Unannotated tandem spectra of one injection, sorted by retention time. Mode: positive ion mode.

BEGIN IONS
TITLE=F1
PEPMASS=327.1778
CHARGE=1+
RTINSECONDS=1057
64.9756 235
80.9487 128
84.9580 123
86.0585 185
146.0007 85
153.0471 166
170.9271 151
222.0854 74
228.9571 80
249.1413 95
253.1360 73
254.1406 152
295.1920 191
327.1772 999
END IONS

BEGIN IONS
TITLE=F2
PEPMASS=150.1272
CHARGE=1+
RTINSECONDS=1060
68.9812 821
69.0116 45
69.0239 21
84.9360 350
135.1032 999
150.1250 583
END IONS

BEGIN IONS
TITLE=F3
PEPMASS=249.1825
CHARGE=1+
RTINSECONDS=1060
67.0406 999
67.0737 63
74.0593 731
74.0982 43
85.0612 350
133.9163 532
133.9529 57
134.0853 88
136.8400 160
162.9253 490
179.0953 649
179.1615 41
END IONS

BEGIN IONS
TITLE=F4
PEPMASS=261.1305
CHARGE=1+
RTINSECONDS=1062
102.0895 148
128.1086 154
139.8426 13
222.1838 55
261.1307 999
END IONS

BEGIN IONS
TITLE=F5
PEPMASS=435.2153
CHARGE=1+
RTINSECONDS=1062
71.0479 269
82.9459 261
115.0737 236
141.0877 187
145.1048 184
235.1254 374
264.1687 359
282.9023 221
288.9183 243
293.1386 168
328.8183 137
353.1604 220
379.2429 273
435.2206 999
END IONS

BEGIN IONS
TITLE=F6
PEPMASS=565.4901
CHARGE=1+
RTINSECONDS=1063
158.9632 53
226.9492 323
246.9465 81
262.9147 124
279.1519 167
294.2397 999
295.2443 183
346.9614 127
394.1102 139
495.1222 107
500.1211 103
515.2575 117
533.8937 115
565.4886 398
END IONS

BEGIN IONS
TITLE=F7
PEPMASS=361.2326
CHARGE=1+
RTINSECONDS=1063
90.9766 999
125.0570 366
126.0268 125
158.9656 489
197.1944 63
256.1401 157
262.2123 243
279.0531 212
279.9408 480
294.2399 272
296.2437 77
305.1416 174
331.1837 114
361.2316 571
END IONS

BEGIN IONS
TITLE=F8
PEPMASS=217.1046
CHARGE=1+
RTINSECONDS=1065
86.0952 488
118.1141 73
119.0833 302
127.0175 30
132.1059 30
159.0762 139
170.0148 170
170.0313 53
217.1041 999
END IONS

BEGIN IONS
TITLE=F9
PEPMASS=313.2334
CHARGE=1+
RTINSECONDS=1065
69.0689 130
80.0481 164
92.9823 41
106.0849 123
111.0762 157
180.8919 88
254.2468 999
255.2494 52
256.1995 51
256.2335 52
271.1508 48
298.2401 134
298.2719 48
313.2370 118
END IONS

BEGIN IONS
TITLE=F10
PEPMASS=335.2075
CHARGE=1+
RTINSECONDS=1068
62.9922 276
80.9479 443
93.0674 999
126.0497 591
136.0590 819
145.8874 290
163.0748 253
178.9391 769
234.2205 529
250.9303 311
275.1964 522
280.2448 459
303.1946 168
305.1738 755
END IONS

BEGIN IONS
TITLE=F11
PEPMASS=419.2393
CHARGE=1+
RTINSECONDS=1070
80.9484 195
90.9755 69
158.9665 104
232.1388 98
278.1052 101
309.2002 85
359.7732 54
373.8167 68
380.1253 61
387.2389 58
389.4092 51
390.2314 71
403.2381 74
419.2380 999
END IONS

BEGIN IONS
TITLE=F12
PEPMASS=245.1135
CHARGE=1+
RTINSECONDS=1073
69.0724 719
71.0855 343
84.9550 556
84.9706 118
95.0021 120
109.0627 599
132.9794 256
146.1123 327
157.0988 999
160.9876 341
178.9423 484
188.9078 209
202.8135 179
216.1132 176
END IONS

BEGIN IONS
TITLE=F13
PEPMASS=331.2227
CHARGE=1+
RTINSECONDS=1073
69.0682 248
69.0886 51
82.9426 653
82.9723 59
90.9746 644
91.0001 41
97.0258 601
98.9383 153
157.0999 543
180.8512 124
181.0522 214
234.9269 168
315.1853 208
331.2202 999
END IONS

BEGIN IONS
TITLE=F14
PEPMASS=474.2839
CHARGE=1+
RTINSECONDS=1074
60.0808 999
61.0833 62
69.0333 44
118.0758 44
131.0077 61
133.0853 35
158.9637 33
159.0406 62
200.9517 38
294.1667 59
340.8614 49
409.0079 41
441.7949 29
457.2783 31
END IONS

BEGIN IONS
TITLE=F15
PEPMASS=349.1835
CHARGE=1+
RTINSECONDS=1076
64.9767 60
69.0326 245
69.0686 20
83.0854 148
90.9767 133
148.0058 141
161.8363 41
213.0094 162
217.1927 32
220.0647 19
235.1276 141
274.9289 20
291.1926 59
349.1839 999
END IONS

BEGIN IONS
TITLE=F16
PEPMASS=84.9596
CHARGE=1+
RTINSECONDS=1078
60.9304 999
END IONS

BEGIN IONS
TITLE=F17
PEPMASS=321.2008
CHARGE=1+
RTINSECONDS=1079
118.8601 34
141.8316 32
163.0692 42
173.1280 105
184.8859 146
221.1468 48
233.0734 62
236.8936 74
238.1480 62
247.3075 35
250.1781 58
277.0934 56
292.3656 40
321.2019 999
END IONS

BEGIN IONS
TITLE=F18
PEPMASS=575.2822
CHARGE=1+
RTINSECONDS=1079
288.9203 41
310.9318 29
349.1663 20
372.1594 25
416.9680 35
425.9639 34
440.8567 19
441.0796 40
449.9005 24
455.3355 50
456.3314 20
505.3341 19
531.1240 19
575.2823 999
END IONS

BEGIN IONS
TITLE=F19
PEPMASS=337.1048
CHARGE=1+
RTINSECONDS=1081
95.0860 548
121.0607 301
122.0328 496
126.0489 999
136.0505 468
138.0477 444
155.1426 273
205.0884 367
209.1177 366
247.0775 182
279.1889 408
305.2075 340
316.3785 187
321.2026 534
END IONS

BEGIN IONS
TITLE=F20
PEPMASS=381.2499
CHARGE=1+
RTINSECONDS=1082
90.9769 624
91.0521 458
107.9678 334
123.0819 249
181.1204 675
188.0851 981
205.0785 757
240.2304 999
247.1282 255
306.2233 327
315.1079 577
323.2472 228
355.1668 421
381.2543 538
END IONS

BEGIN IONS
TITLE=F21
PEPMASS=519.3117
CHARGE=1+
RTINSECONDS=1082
169.0819 127
192.9943 83
249.9104 90
281.1222 113
296.2167 111
297.0255 115
311.0593 53
314.8476 99
324.1516 130
347.1796 57
349.2356 151
402.0473 79
475.2628 82
519.3130 999
END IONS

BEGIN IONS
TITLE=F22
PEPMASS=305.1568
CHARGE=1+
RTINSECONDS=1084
90.9740 66
91.0539 72
137.0541 17
160.9888 77
168.9645 31
202.0596 128
202.1267 7
210.8801 22
212.2330 62
212.8403 7
221.1467 14
305.1549 999
END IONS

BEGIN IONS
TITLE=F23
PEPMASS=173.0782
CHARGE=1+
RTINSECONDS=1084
100.9296 211
102.9690 358
105.0515 519
131.0833 58
131.0962 30
137.1476 122
143.0457 341
145.0646 191
146.0833 999
146.1263 40
147.0850 138
159.0900 235
END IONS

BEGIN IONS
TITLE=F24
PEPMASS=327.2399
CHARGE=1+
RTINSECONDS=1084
60.0809 744
64.9766 692
71.0491 999
87.0045 154
97.0256 260
129.9834 342
165.0222 413
192.8952 106
211.1006 300
226.2169 335
244.9143 324
268.2614 245
270.1674 199
322.0086 224
END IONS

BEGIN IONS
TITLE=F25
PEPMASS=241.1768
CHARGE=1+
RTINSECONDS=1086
68.0572 377
69.0685 729
74.0982 95
87.1236 122
102.0896 999
102.1090 166
103.0942 733
103.1381 30
108.0403 683
184.8889 842
184.9445 60
202.8584 119
203.2412 58
241.1775 368
END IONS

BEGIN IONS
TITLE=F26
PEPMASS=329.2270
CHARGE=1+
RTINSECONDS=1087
76.9264 80
82.9456 44
111.0001 162
141.0508 152
155.8736 48
157.0448 109
167.1296 174
168.0257 55
207.2413 40
228.9660 104
243.0285 60
243.0801 81
289.1581 96
329.2266 999
END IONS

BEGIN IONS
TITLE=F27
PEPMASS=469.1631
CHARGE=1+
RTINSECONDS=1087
117.0882 384
123.0406 394
128.9506 254
129.9863 587
190.9663 465
243.1934 999
272.8907 308
272.9209 631
306.1704 256
340.7679 678
365.0160 607
366.9408 775
451.2275 441
452.3728 407
END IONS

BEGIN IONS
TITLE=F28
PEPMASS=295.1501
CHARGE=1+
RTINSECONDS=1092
81.0204 260
84.9595 457
90.9764 684
91.0060 51
99.0795 185
153.0514 235
161.0193 103
184.1685 103
188.9177 174
214.8278 103
219.1447 86
221.1733 188
266.2025 200
295.1489 999
END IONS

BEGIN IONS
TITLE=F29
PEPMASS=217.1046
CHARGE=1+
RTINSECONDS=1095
80.9466 601
80.9861 22
85.0633 299
85.0856 44
102.0983 61
143.9400 56
217.1023 999
END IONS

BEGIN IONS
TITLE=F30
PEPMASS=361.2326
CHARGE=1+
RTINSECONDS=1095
82.9432 130
90.9762 441
97.0258 203
111.9763 143
243.7589 97
254.9152 84
274.1027 132
286.7894 196
294.2383 223
307.1147 144
309.2676 370
316.2598 265
329.6767 140
361.2343 999
END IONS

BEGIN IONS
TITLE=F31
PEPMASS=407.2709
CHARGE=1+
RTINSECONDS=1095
62.9801 579
85.0641 709
93.0290 647
157.0104 659
210.1862 454
259.1684 376
339.1443 493
343.2217 999
349.1731 465
351.2596 529
366.1011 461
375.2489 812
376.2532 642
377.2136 400
END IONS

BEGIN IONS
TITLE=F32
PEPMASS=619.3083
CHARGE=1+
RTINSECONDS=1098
243.9442 41
248.1086 23
288.9209 119
315.3387 24
367.0270 68
421.8309 29
485.1965 22
499.5684 21
505.7835 22
506.3103 38
563.3771 26
583.9045 37
601.2885 29
619.3073 999
END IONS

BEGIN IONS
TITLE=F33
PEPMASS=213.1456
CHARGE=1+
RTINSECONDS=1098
84.8738 53
84.9588 999
84.9937 58
102.1035 164
109.0665 804
109.1110 33
124.9520 256
129.0672 393
129.0918 53
130.8613 59
140.9157 210
END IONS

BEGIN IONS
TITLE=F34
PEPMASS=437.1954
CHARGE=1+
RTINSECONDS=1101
80.9468 69
90.9763 297
109.0220 147
171.0061 250
284.8762 71
293.1006 107
303.1187 249
324.9447 78
335.1509 134
371.1238 74
379.2439 81
384.3531 84
405.2585 109
437.1943 999
END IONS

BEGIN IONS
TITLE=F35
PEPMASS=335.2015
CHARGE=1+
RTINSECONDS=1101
80.9464 248
84.9575 571
86.0607 721
99.0785 236
137.0131 132
155.1406 961
178.0845 999
206.1467 404
211.1056 399
216.9874 130
282.0609 471
298.0142 263
304.1946 173
306.3224 387
END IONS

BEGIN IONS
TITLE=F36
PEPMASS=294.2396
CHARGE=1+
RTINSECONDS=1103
81.0243 32
90.9766 999
91.0279 36
116.0732 43
117.9027 110
133.0635 311
158.9631 129
161.1349 370
216.0646 109
223.1705 162
235.1289 54
235.7858 76
250.2429 77
294.2393 460
END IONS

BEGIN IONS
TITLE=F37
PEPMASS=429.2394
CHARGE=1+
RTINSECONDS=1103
71.0835 359
80.9481 252
90.9758 418
129.9840 142
133.0618 191
158.9636 999
159.1138 202
169.0993 273
256.2350 186
268.8177 185
294.1957 189
341.2058 139
346.2925 193
392.2884 270
END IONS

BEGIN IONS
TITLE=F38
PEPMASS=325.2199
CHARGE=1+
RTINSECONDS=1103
80.9459 171
82.9449 658
86.0952 999
87.0981 327
91.0526 284
115.0738 402
197.0726 240
219.0572 335
229.0375 254
234.1675 353
244.7369 109
265.1969 114
287.1415 238
295.1543 234
END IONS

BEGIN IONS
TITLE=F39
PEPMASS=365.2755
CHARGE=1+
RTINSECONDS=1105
126.0517 752
168.0639 365
205.1158 156
207.1050 303
217.7706 105
233.0687 301
240.2341 724
242.2397 172
262.2139 999
298.9034 130
307.2719 843
321.1165 136
322.1223 189
335.2143 232
END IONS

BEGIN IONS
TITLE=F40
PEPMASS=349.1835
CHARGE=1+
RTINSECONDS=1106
90.9757 169
112.9655 129
119.0863 270
136.8495 42
198.1760 38
217.9958 21
276.1231 104
288.3272 16
293.1413 157
293.2155 13
319.2239 60
331.7896 16
332.2569 123
349.1818 999
END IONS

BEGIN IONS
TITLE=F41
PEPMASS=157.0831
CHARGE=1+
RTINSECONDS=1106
88.0128 999
88.0473 52
88.0667 31
90.9733 204
92.0637 111
105.0277 50
116.9782 321
END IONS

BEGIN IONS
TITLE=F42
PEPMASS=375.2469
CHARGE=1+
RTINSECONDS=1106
87.0440 663
90.9767 838
91.9781 400
137.0579 287
146.9099 505
158.9665 287
176.0793 462
176.9519 805
247.8976 999
277.0379 336
277.1752 555
303.1931 837
344.2288 439
359.2360 876
END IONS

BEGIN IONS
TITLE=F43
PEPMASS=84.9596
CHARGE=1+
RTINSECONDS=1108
61.2484 282
84.9576 999
END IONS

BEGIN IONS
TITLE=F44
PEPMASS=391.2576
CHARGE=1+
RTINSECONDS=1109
100.1111 263
142.1567 247
147.0771 351
149.0240 628
150.0266 312
163.0725 244
183.1177 510
240.8856 206
254.0113 245
282.8542 148
335.2967 325
347.2242 327
361.2322 999
375.2492 242
END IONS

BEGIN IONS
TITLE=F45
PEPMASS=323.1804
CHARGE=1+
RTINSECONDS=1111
71.0847 529
77.0367 357
86.0950 999
89.0571 419
91.0521 134
103.0333 126
111.0800 304
111.1148 384
111.1451 39
145.1210 402
184.8877 119
189.0466 95
223.0928 269
233.0725 207
END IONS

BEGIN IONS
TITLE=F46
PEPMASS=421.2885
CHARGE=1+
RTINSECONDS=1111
69.0324 165
80.9475 123
90.9766 290
110.0578 142
133.0845 91
161.0192 77
224.1239 72
255.2307 127
291.1686 150
333.2380 92
348.2179 67
389.2631 85
391.2446 85
421.2901 999
END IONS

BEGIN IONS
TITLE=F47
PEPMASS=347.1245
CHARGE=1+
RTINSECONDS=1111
80.9472 888
82.9429 574
90.9755 771
125.9901 284
130.0498 564
137.0624 223
171.1570 685
204.8783 999
218.8624 772
232.9104 558
239.1235 704
259.1632 312
295.9385 231
331.2226 398
END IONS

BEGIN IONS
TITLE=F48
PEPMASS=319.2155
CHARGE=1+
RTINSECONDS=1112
89.0599 312
184.8882 813
195.0617 349
205.9294 453
221.8787 268
226.1667 999
226.2310 87
245.9408 300
246.2845 114
273.6961 67
287.1941 591
END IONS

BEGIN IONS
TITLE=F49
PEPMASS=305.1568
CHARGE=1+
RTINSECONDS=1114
90.9773 97
107.0825 11
144.1365 22
149.1302 28
164.0891 40
171.2130 6
211.2141 8
224.8644 52
225.2441 27
258.2359 11
263.1551 59
267.1395 7
305.1571 999
END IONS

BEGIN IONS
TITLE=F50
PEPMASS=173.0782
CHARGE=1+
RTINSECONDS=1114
70.0644 606
72.9846 129
75.0669 84
109.0364 124
111.0363 265
131.0573 349
131.1017 14
132.8361 26
145.0441 112
146.0845 999
146.1348 26
146.1649 13
149.1538 23
158.0973 147
END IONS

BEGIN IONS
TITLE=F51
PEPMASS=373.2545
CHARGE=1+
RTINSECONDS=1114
106.9477 145
106.9946 12
146.9118 77
206.0539 109
211.7911 12
224.1375 33
259.2492 78
275.3465 43
284.1150 94
293.1028 99
317.1411 53
334.1790 67
343.2548 66
373.2548 999
END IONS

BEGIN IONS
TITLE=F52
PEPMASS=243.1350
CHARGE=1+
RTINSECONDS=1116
62.0604 782
62.0924 78
144.9571 595
166.1214 179
176.9245 245
184.2037 999
186.9791 238
END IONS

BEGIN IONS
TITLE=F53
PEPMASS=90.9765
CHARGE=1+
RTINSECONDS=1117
60.0048 999
60.1832 482
END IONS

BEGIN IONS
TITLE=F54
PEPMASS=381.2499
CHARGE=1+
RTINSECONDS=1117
82.9441 300
138.0603 999
159.0800 213
171.0610 802
241.1157 703
252.1286 233
265.1367 613
271.2439 494
271.2609 247
278.2037 371
312.8482 366
340.7610 260
341.1406 917
363.2494 600
END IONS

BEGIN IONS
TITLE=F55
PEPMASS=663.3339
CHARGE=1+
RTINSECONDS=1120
109.0222 57
265.9657 44
284.8507 36
300.7002 36
315.0295 31
339.2868 29
340.8126 51
386.7691 40
399.0858 27
437.2263 57
459.0980 35
460.8652 30
583.3627 23
663.3325 999
END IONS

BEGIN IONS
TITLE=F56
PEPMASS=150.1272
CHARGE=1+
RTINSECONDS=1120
66.0188 726
66.0414 104
67.9339 555
68.9816 664
69.0041 72
70.9784 773
71.0077 76
71.0135 75
88.0120 519
122.0941 26
134.0987 123
136.1073 368
140.9040 192
150.1253 999
END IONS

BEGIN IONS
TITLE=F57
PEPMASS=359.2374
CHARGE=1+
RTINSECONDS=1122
62.0360 705
90.9761 734
121.0992 999
124.0817 623
129.9879 364
164.0280 761
187.0144 543
286.1847 950
294.2422 408
300.2021 220
315.2280 562
318.2008 341
329.2037 278
330.2052 791
END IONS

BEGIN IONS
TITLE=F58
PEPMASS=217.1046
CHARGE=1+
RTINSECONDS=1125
68.9839 512
80.9461 319
82.9791 193
83.0464 203
83.0586 197
83.0838 200
90.9764 409
92.0497 829
97.9894 405
119.0824 353
143.0725 742
173.0461 471
193.0980 206
217.1036 999
END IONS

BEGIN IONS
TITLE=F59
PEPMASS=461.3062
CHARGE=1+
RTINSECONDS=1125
82.9423 59
186.8833 85
223.0630 97
244.9084 46
252.8785 45
265.1803 68
303.8829 56
336.1196 40
346.1724 44
360.2879 46
370.2738 94
391.1487 54
401.2595 42
461.3069 999
END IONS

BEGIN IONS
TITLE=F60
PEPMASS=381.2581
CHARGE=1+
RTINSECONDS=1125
81.0680 611
98.9733 213
123.0403 288
146.9099 738
171.0609 999
177.0595 767
278.2456 254
278.9138 544
293.0923 273
295.1526 402
334.0463 518
341.1132 407
351.2103 313
381.2548 356
END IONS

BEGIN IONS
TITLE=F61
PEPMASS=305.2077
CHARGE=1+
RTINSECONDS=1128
81.0693 143
84.9579 314
90.9739 66
112.1205 454
112.1507 41
159.1148 446
174.0419 200
213.2368 148
275.1599 264
305.2053 999
END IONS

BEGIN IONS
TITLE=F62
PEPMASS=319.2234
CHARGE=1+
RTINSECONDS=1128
71.0842 396
95.0843 790
95.1058 108
111.1164 245
152.0703 795
169.8692 55
185.1328 280
287.1007 468
289.2065 999
289.2556 86
289.3501 55
290.2099 688
302.1107 372
319.2227 111
END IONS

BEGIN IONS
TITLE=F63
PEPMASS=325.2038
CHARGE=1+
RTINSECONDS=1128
85.1017 372
85.9973 739
91.0531 207
102.0899 552
111.1157 840
127.0342 186
153.0875 495
186.2219 999
187.2230 626
204.8876 279
210.8764 304
285.1273 189
310.3489 222
318.7840 153
END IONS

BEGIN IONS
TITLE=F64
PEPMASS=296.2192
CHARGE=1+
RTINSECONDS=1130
60.0792 464
90.9753 342
91.0768 206
140.9162 916
147.0761 162
198.9403 366
205.1537 999
205.1907 102
226.8913 659
228.1607 601
242.7872 96
266.9512 164
267.1211 185
296.2193 916
END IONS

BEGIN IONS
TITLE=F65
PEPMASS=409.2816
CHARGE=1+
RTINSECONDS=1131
90.9758 366
125.0165 208
142.0221 341
142.0416 221
182.0785 265
197.0961 229
208.0977 329
241.8213 398
268.2625 324
306.2177 255
308.1854 196
351.2728 699
353.2703 179
409.2840 999
END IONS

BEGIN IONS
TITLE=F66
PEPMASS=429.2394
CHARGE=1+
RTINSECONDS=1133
80.9469 136
90.9763 999
126.0514 138
137.0969 168
146.1044 104
148.1307 199
158.9641 565
174.1311 79
221.1341 392
362.2234 63
383.2006 220
392.2270 94
395.2432 211
405.8713 303
END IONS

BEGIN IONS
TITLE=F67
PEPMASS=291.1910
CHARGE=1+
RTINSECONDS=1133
71.9905 240
175.1104 999
176.1752 326
221.1168 765
247.1430 487
255.9276 316
291.1904 616
END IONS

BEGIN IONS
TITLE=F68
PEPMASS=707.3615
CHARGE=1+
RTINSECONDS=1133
90.9760 77
90.9851 50
181.0457 64
310.8445 74
379.1689 50
404.9159 55
493.2979 42
510.0031 48
519.1736 40
573.0063 46
639.3040 57
657.0177 36
703.6866 58
707.3596 999
END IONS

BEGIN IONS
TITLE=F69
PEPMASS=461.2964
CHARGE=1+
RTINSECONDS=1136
126.0512 114
165.0617 79
268.2576 176
283.9355 138
290.2433 273
291.2492 105
292.2567 60
324.3627 115
327.2294 142
335.3040 225
393.3063 999
394.3101 531
395.9664 69
396.2393 163
END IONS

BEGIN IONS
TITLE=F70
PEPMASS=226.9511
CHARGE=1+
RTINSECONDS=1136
60.0803 25
78.0338 134
81.0679 136
90.9752 999
91.0231 26
109.1024 105
124.9884 150
END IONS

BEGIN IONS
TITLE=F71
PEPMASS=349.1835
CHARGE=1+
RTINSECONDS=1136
69.0322 161
80.9477 275
80.9858 14
90.9757 62
149.0392 14
196.8399 21
225.1047 21
251.8635 17
260.8313 28
272.7484 19
311.0286 25
319.1873 18
332.8677 16
349.1811 999
END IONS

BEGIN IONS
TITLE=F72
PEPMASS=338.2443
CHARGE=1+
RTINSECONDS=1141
80.9465 238
99.0788 510
142.0231 246
144.9619 438
182.0897 142
209.0816 209
218.8181 163
257.7280 116
261.1787 204
283.1651 363
299.1603 95
321.2009 278
336.3999 60
338.2405 999
END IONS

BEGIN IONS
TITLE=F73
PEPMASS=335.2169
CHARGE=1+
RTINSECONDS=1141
69.0831 64
69.0893 63
121.0279 498
158.8675 50
167.2134 183
184.1652 134
208.9336 564
208.9791 34
244.1288 215
251.1368 77
275.2026 120
277.2814 521
305.1655 192
335.2193 999
END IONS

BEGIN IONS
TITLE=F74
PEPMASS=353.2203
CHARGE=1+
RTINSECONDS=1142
82.9428 191
90.9762 999
140.1425 473
154.0941 153
202.8867 125
233.0689 121
233.1884 29
243.1414 134
295.7774 31
323.1468 130
323.1862 85
323.6823 33
336.3233 83
337.3305 42
END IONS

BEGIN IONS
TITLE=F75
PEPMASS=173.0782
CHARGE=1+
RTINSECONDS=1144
110.0006 78
118.9853 204
127.9446 334
146.0831 999
146.1355 79
147.1510 41
158.0767 526
158.1029 748
END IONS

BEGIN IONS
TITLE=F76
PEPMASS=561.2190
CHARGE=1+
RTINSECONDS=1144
122.0321 46
127.0750 623
128.0788 55
267.9163 49
288.9216 128
309.2788 36
348.1715 57
444.2120 65
475.1826 110
476.1843 74
503.2532 40
504.3299 39
530.2797 37
561.2202 999
END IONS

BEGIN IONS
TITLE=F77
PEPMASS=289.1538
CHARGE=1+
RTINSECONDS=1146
68.9761 57
69.0328 999
69.0706 46
84.9600 269
84.9797 46
88.0389 582
90.9757 630
106.0485 53
134.0774 299
198.0202 331
218.8639 596
233.2796 42
234.0259 45
259.1597 262
END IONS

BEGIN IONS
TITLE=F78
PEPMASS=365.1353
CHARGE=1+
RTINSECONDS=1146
80.9465 128
90.9772 182
100.9682 70
112.0746 95
126.0516 138
221.1155 123
240.2315 466
267.1531 94
305.1401 76
305.2808 65
307.2715 306
308.2729 124
333.1610 74
365.1342 999
END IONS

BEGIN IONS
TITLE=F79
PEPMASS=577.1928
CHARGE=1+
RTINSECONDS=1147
82.9457 165
87.9770 210
164.9207 98
226.9507 83
295.8275 52
304.9207 52
306.8380 80
306.8954 100
307.8934 83
511.2634 215
527.2897 102
555.7396 156
574.8284 70
577.1909 999
END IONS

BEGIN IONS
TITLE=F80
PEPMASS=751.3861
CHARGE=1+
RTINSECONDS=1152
115.0755 45
164.0801 41
261.8582 43
265.9629 70
312.1296 54
352.8898 51
361.2692 48
403.2418 75
461.8859 39
560.8668 35
614.9261 39
680.4661 40
684.4174 52
751.3849 999
END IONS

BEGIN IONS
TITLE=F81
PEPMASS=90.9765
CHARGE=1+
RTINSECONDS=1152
61.9286 999
79.5823 185
END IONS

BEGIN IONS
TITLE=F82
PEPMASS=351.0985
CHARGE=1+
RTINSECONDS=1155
80.9483 738
90.9772 999
125.0179 241
150.0882 515
151.1457 169
186.9107 232
238.1506 160
266.8538 95
281.0887 220
308.0190 88
311.1866 422
321.2007 325
321.2356 127
334.1558 382
END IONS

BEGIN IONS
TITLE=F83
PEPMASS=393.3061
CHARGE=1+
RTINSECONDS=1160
83.0832 120
109.0625 105
126.0519 485
136.9870 161
191.1247 219
211.0723 241
253.0836 122
281.1709 114
290.2446 410
335.2996 364
336.3063 120
359.2183 159
366.2075 311
393.3023 999
END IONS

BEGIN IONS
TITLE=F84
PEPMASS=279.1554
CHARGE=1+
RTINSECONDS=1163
65.0377 17
84.9585 11
121.0270 19
149.0226 999
149.0729 38
150.0264 179
225.1053 17
END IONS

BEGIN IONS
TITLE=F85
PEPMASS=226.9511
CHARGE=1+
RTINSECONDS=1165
60.0800 124
81.0317 188
90.9766 999
91.0163 17
91.0730 31
91.1060 23
112.1174 37
173.8361 60
213.9075 21
END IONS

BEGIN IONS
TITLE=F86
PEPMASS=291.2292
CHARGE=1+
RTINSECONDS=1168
78.9747 707
86.1037 999
87.0783 953
89.0586 743
91.0630 135
160.1341 455
168.9411 86
192.1018 753
208.1060 81
208.8759 234
252.8559 285
259.1711 107
260.8144 72
261.1430 643
END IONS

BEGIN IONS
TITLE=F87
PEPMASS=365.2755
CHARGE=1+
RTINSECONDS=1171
60.0806 618
90.9763 293
127.0563 301
128.0552 330
166.0914 298
233.1160 245
262.2149 999
263.2144 248
265.0322 601
307.1872 285
307.2717 330
308.2693 949
321.1216 488
365.2741 697
END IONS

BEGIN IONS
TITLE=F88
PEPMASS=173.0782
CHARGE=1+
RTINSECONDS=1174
101.9816 999
102.0242 61
113.0691 484
146.0797 949
146.1313 42
END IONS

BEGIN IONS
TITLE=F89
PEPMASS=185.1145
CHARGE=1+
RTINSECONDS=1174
60.9363 162
61.0109 96
62.9295 88
64.9265 151
74.0960 571
79.0556 187
83.0463 189
84.9582 371
98.9356 114
98.9610 679
99.9686 825
101.9639 139
117.0161 193
130.1573 999
END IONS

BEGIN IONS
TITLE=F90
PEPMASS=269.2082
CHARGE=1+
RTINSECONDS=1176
69.0702 356
69.0978 33
80.0625 75
104.0685 471
104.1120 25
178.8933 53
179.0973 59
188.9076 128
212.2339 67
213.2417 55
213.2634 17
219.0957 114
252.8463 25
269.2082 999
END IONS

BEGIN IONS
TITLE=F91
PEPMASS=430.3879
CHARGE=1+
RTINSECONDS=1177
85.9968 52
90.9758 139
107.0457 56
144.0992 50
147.0911 76
158.9609 80
159.9664 74
185.8901 49
226.1114 48
226.9507 69
231.1011 63
311.2942 999
312.2975 211
430.3869 279
END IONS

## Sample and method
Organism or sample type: Homo sapiens
Acquired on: 6540 Q-TOF LC/MS
This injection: time: 16 h; material: MAIT cells (CD161+ TCR Va7.2+), intracellular extract; treatment: IL-12/IL-18 cytokines
Data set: Metabolomics Workbench ST001653 - GNPS Mucosal-Associated-Invariant-T (MAIT) cells stimulated with IL-12/IL-12, anti-CD3/CD28 or both for 16 hours
Keywords: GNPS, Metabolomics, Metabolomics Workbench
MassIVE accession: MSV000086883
